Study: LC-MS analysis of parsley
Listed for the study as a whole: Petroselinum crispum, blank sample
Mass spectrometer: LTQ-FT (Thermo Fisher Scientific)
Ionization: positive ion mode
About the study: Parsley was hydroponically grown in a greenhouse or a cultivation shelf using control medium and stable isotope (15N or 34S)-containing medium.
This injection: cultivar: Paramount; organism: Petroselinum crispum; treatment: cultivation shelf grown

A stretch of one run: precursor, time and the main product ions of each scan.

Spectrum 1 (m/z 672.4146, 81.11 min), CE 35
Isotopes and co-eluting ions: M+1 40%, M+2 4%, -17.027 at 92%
197.986,9 | 324.279,9 | 335.211,9 | 336.752,11 | 341.915,9 | 468.281,19 | 486.309,10 | 505.252,11 | 536.552,10 | 571.006,13 | 592.185,17 | 607.478,13 | 612.423,24 | 613.447,14 | 626.163,13 | 628.752,12 | 635.296,17 | 640.443,9 | 650.138,13 | 653.676,100 | 654.445,42 | 655.466,79

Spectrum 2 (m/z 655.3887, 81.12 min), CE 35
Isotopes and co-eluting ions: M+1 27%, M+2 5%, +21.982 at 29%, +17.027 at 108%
235.914,10 | 353.240,12 | 406.885,12 | 408.003,17 | 409.792,8 | 428.309,11 | 467.491,7 | 509.833,13 | 517.356,9 | 540.430,9 | 558.428,9 | 564.574,7 | 577.816,7 | 594.741,14 | 595.456,7 | 608.801,11 | 622.511,12 | 629.998,8 | 632.206,6 | 636.664,100 | 637.553,42 | 638.743,13

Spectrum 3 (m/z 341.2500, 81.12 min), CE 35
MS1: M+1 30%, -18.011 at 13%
247.286,5 | 323.285,100

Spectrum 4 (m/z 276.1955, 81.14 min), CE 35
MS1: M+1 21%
150.145,4 | 176.046,14 | 178.101,22 | 190.083,26 | 191.100,24 | 192.078,19 | 220.202,9 | 232.245,4 | 234.204,9 | 248.197,25 | 258.239,100

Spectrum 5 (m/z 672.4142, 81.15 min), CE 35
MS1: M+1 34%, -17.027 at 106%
442.394,26 | 457.487,25 | 487.929,27 | 529.558,29 | 543.729,20 | 549.171,28 | 558.177,27 | 598.316,23 | 599.052,23 | 611.351,21 | 612.166,32 | 621.656,41 | 628.420,32 | 631.941,20 | 635.482,22 | 645.369,21 | 649.950,33 | 653.649,84 | 654.637,100 | 655.620,29 | 662.689,22 | 663.395,20

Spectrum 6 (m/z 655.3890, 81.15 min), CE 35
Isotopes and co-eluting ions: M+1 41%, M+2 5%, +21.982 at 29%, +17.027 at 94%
211.201,6 | 265.108,5 | 283.139,6 | 379.112,10 | 390.302,5 | 407.045,13 | 440.687,6 | 500.546,13 | 507.313,7 | 520.594,6 | 553.739,8 | 566.951,6 | 595.347,6 | 596.381,7 | 602.850,6 | 608.853,12 | 618.548,7 | 623.318,16 | 625.181,5 | 636.686,100 | 637.632,74 | 645.831,6

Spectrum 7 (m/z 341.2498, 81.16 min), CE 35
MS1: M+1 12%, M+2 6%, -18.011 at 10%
323.288,100

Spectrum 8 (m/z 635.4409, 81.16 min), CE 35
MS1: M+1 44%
409.427,10 | 584.995,7 | 585.623,24 | 602.537,6 | 603.400,8 | 617.373,100

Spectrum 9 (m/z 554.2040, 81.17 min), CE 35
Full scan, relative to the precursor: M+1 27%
210.074,13 | 281.265,6 | 340.199,7 | 344.142,80 | 346.385,6 | 356.162,6 | 360.010,64 | 384.251,12 | 386.167,100 | 402.163,97 | 406.262,6 | 428.249,14 | 448.335,8 | 466.156,8 | 494.349,17 | 508.347,22 | 510.310,7 | 512.491,31 | 518.425,7 | 526.372,15 | 535.467,18 | 536.362,47

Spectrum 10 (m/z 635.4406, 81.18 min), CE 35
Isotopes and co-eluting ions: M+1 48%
409.403,10 | 585.479,34 | 602.451,5 | 603.297,9 | 617.446,100

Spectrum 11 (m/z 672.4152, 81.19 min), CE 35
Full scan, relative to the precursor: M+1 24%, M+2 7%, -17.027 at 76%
399.905,11 | 492.547,13 | 523.441,11 | 531.378,19 | 532.934,15 | 543.513,16 | 559.539,11 | 612.409,27 | 613.670,17 | 625.976,33 | 627.172,26 | 628.698,11 | 632.805,12 | 636.146,22 | 637.279,15 | 640.785,19 | 642.701,14 | 653.506,70 | 654.453,100 | 655.310,17 | 663.492,11 | 667.720,11

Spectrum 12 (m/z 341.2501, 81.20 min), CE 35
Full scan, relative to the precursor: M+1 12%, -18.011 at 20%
247.255,5 | 323.270,100

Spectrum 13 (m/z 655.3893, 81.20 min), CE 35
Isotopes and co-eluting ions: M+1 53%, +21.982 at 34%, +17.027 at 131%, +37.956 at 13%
311.371,8 | 351.296,9 | 393.266,8 | 398.170,9 | 450.800,10 | 481.764,8 | 495.309,9 | 516.800,9 | 517.474,8 | 539.267,7 | 549.424,10 | 556.050,7 | 595.340,8 | 597.660,7 | 617.430,7 | 619.495,9 | 623.718,7 | 625.675,11 | 631.934,11 | 636.607,100 | 637.588,100 | 645.987,8

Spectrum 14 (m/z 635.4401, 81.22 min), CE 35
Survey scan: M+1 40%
409.400,10 | 585.484,27 | 603.442,7 | 617.426,100

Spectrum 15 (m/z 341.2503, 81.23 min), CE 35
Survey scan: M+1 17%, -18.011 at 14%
247.232,4 | 323.281,100

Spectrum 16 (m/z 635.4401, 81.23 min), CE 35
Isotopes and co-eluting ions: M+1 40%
409.337,9 | 585.464,24 | 586.616,11 | 603.442,10 | 617.497,100 | 618.500,36

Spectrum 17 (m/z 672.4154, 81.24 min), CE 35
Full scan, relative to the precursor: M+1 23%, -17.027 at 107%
333.347,27 | 372.957,16 | 426.316,26 | 431.182,16 | 450.928,14 | 456.172,21 | 469.263,23 | 511.915,42 | 560.197,16 | 580.693,26 | 590.005,19 | 599.398,20 | 602.442,18 | 607.997,17 | 609.894,14 | 611.688,16 | 625.793,17 | 632.906,18 | 636.492,16 | 653.654,71 | 654.494,100 | 655.241,71

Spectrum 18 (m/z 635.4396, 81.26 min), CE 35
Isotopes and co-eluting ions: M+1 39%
409.344,10 | 585.428,30 | 603.440,7 | 617.465,100

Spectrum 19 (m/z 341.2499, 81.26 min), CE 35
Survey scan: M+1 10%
135.161,4 | 323.281,100

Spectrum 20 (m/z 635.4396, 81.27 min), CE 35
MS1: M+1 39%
409.297,8 | 585.439,18 | 586.475,8 | 603.310,9 | 617.493,100 | 618.520,35

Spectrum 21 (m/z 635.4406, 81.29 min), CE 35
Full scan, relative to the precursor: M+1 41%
409.359,8 | 585.520,21 | 603.488,6 | 617.480,100

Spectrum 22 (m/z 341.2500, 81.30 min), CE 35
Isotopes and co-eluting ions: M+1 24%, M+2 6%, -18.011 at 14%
135.112,4 | 323.260,100

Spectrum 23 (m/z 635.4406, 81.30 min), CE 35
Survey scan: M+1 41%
409.299,7 | 585.455,17 | 586.558,7 | 603.396,8 | 617.483,100 | 618.512,39

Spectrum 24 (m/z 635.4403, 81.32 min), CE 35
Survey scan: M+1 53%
409.302,6 | 585.513,19 | 603.356,6 | 617.495,100

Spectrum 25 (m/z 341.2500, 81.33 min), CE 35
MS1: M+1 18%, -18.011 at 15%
247.285,5 | 323.280,100

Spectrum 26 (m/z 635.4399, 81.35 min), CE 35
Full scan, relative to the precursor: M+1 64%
409.358,5 | 585.607,15 | 603.405,6 | 616.892,8 | 617.504,100

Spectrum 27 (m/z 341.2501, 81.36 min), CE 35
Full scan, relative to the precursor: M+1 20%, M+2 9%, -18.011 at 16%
247.242,5 | 323.352,100

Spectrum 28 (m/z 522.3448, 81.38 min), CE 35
184.046,100 | 185.028,28 | 186.143,9 | 503.529,75 | 504.580,26

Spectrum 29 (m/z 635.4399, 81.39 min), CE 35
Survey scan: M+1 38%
409.298,5 | 425.377,6 | 585.505,13 | 603.344,5 | 617.532,100

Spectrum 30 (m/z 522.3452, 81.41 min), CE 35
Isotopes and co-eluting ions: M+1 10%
184.049,100 | 185.020,30 | 186.136,7 | 503.450,81 | 504.547,25

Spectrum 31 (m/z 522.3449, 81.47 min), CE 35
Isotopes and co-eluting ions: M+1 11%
184.045,100 | 185.067,27 | 186.046,4 | 503.469,81 | 504.443,23

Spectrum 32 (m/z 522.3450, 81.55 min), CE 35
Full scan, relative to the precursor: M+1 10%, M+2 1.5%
184.038,100 | 185.063,29 | 186.145,8 | 503.431,77 | 504.487,32

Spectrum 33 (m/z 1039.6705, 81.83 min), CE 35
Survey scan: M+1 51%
502.534,43 | 520.383,100 | 534.442,7 | 703.373,12

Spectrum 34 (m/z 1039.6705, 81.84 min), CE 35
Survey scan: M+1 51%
502.479,45 | 503.518,7 | 520.350,100 | 521.478,16 | 534.306,8 | 703.402,13

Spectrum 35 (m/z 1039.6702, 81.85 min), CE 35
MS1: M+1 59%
502.486,36 | 520.396,100 | 534.541,5 | 703.432,14

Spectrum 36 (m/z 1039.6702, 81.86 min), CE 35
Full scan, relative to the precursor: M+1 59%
502.460,44 | 503.571,6 | 520.366,100 | 521.327,16 | 534.436,6 | 703.388,11

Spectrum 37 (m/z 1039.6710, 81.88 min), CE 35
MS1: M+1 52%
502.436,43 | 520.344,100 | 534.362,7 | 703.472,14

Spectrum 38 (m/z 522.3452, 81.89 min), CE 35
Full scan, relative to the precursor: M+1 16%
184.037,100 | 185.027,28 | 186.084,7 | 503.434,79 | 504.512,31

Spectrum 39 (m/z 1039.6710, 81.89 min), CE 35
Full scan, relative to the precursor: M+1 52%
502.466,34 | 503.488,6 | 520.414,100 | 521.411,15 | 534.475,5 | 703.411,11

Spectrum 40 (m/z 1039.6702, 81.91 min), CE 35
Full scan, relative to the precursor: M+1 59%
502.397,46 | 520.343,100 | 534.286,5 | 703.307,10

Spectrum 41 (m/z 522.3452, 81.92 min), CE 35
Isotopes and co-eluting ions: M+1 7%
184.045,100 | 185.036,31 | 186.119,6 | 503.458,87 | 504.442,25

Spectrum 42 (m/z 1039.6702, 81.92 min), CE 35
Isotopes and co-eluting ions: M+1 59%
502.446,39 | 503.470,7 | 520.379,100 | 521.480,14 | 534.438,7 | 703.374,11

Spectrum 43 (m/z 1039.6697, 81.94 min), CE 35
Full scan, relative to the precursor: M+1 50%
502.422,43 | 520.384,100 | 534.391,5 | 703.427,10

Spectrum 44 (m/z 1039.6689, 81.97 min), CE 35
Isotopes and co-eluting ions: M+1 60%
502.382,48 | 520.367,100 | 534.217,6 | 703.557,7 | 980.552,5 | 1021.339,6

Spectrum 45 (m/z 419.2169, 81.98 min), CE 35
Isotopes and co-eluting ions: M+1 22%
190.102,13 | 203.111,13 | 225.113,8 | 249.144,9 | 272.323,33 | 273.209,100 | 274.153,11 | 279.910,13 | 290.294,32 | 300.230,9 | 308.263,16 | 340.402,12 | 356.310,16 | 373.306,20 | 374.348,30 | 375.344,10 | 383.321,9 | 384.379,31 | 390.366,17 | 391.394,21 | 401.178,92 | 402.263,33

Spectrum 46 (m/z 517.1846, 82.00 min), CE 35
161.038,9 | 291.216,47 | 323.160,100 | 498.457,17 | 499.305,18

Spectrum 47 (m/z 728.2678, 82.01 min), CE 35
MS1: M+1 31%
362.991,8 | 429.845,9 | 455.338,13 | 481.826,16 | 485.310,23 | 501.447,9 | 509.585,11 | 513.342,6 | 528.796,8 | 539.349,15 | 542.744,9 | 589.538,13 | 611.424,11 | 614.350,10 | 653.627,9 | 657.111,8 | 681.456,14 | 682.615,29 | 704.410,7 | 709.418,100 | 710.249,23 | 711.727,7

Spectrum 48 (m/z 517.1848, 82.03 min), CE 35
161.051,11 | 291.166,40 | 323.149,100 | 498.467,11 | 499.410,15

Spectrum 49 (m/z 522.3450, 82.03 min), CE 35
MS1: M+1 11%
184.043,100 | 185.053,28 | 186.012,11 | 503.466,76 | 504.535,36

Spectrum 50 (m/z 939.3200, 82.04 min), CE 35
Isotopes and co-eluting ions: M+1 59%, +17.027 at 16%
376.288,51 | 425.131,38 | 530.706,49 | 542.264,45 | 574.583,70 | 631.554,83 | 656.540,48 | 673.347,51 | 694.988,48 | 731.214,33 | 773.957,34 | 787.100,42 | 791.510,41 | 797.783,57 | 801.263,53 | 818.156,37 | 878.900,54 | 893.323,100 | 902.561,52 | 906.636,72 | 907.570,57 | 920.831,58

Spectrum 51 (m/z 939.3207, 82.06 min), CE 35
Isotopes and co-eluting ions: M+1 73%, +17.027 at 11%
387.138,36 | 552.115,18 | 621.428,18 | 631.609,100 | 680.247,21 | 697.752,22 | 791.959,21 | 793.756,20 | 800.312,60 | 808.123,29 | 809.566,57 | 823.254,21 | 838.859,20 | 845.378,21 | 887.643,29 | 895.893,20 | 902.399,20 | 910.290,25 | 920.537,48 | 921.251,73 | 921.917,24 | 923.353,18

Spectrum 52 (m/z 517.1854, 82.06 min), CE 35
161.056,7 | 291.140,40 | 323.223,100 | 498.414,8 | 499.404,11

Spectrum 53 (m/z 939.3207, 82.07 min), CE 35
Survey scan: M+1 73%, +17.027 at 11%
411.363,36 | 418.385,44 | 510.925,43 | 524.030,37 | 542.086,38 | 557.393,38 | 573.658,36 | 662.087,42 | 681.244,46 | 734.188,34 | 783.273,33 | 792.714,100 | 806.211,52 | 809.387,42 | 810.984,69 | 819.356,37 | 824.947,34 | 831.405,62 | 847.633,64 | 888.561,31 | 907.654,59 | 921.227,53

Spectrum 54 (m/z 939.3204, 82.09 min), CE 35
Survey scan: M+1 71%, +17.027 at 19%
542.922,21 | 554.424,14 | 583.336,26 | 631.466,33 | 656.628,19 | 680.204,50 | 694.595,35 | 720.222,14 | 743.578,16 | 763.305,16 | 768.526,18 | 784.692,19 | 791.746,100 | 799.764,17 | 809.755,18 | 818.224,17 | 829.596,17 | 878.090,15 | 896.189,15 | 906.982,59 | 920.673,36 | 921.703,40

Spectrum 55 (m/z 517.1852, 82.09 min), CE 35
160.945,7 | 291.230,31 | 323.175,100 | 498.514,7 | 499.372,9

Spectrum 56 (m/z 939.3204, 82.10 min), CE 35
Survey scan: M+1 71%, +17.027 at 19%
434.376,24 | 603.469,33 | 662.984,36 | 664.376,31 | 667.718,19 | 677.589,20 | 684.804,24 | 783.418,19 | 787.701,25 | 792.681,31 | 793.653,29 | 801.476,26 | 810.438,26 | 842.432,20 | 863.673,41 | 879.728,21 | 889.927,20 | 895.769,20 | 907.555,20 | 909.922,22 | 921.463,80 | 922.601,100

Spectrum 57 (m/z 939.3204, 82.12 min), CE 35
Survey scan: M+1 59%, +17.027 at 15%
542.357,63 | 560.148,21 | 572.753,18 | 581.745,18 | 631.516,81 | 657.342,16 | 679.773,51 | 731.093,17 | 781.945,19 | 788.091,31 | 791.736,46 | 792.828,26 | 809.544,68 | 810.371,22 | 817.979,19 | 826.400,32 | 858.009,19 | 863.522,18 | 876.607,18 | 919.406,23 | 920.687,100 | 922.270,20

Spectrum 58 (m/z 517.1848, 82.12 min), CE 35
161.068,6 | 291.206,39 | 323.133,100 | 498.432,6 | 499.342,12

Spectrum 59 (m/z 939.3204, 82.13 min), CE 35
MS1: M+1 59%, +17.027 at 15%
361.144,19 | 587.534,23 | 598.294,19 | 612.426,18 | 631.532,49 | 632.591,23 | 663.290,34 | 667.985,18 | 741.544,17 | 757.475,17 | 778.767,28 | 780.090,25 | 792.269,38 | 801.399,100 | 807.354,16 | 822.083,18 | 852.620,24 | 866.465,17 | 893.995,38 | 907.770,43 | 921.546,59 | 922.277,21

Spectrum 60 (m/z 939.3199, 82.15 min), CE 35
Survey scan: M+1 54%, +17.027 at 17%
542.148,25 | 631.565,80 | 662.275,27 | 680.103,37 | 765.814,20 | 782.375,16 | 791.663,66 | 800.088,47 | 809.206,19 | 809.843,36 | 818.260,20 | 819.533,13 | 851.603,23 | 864.684,16 | 886.477,15 | 902.990,18 | 904.059,36 | 906.778,29 | 915.930,35 | 920.585,100 | 921.367,68 | 925.250,24

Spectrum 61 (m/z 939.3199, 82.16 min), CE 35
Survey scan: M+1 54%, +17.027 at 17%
425.480,15 | 491.351,17 | 501.611,14 | 542.399,24 | 601.762,14 | 632.585,60 | 679.915,21 | 681.154,61 | 699.273,15 | 774.642,21 | 779.516,23 | 784.646,18 | 792.714,46 | 800.899,72 | 801.797,18 | 818.906,20 | 828.554,15 | 859.890,19 | 893.714,16 | 903.807,16 | 921.800,100 | 922.690,39

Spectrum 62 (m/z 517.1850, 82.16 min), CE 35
161.138,7 | 291.219,45 | 323.225,100 | 498.449,7 | 499.303,11

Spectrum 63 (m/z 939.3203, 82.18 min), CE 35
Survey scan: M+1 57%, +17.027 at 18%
500.122,20 | 542.314,21 | 621.646,14 | 631.541,100 | 632.383,21 | 662.064,42 | 680.221,30 | 791.694,67 | 792.665,20 | 797.386,14 | 800.320,30 | 801.208,13 | 809.626,32 | 817.893,21 | 818.803,16 | 819.569,19 | 832.557,13 | 879.232,42 | 908.122,15 | 912.268,22 | 920.592,93 | 921.515,64
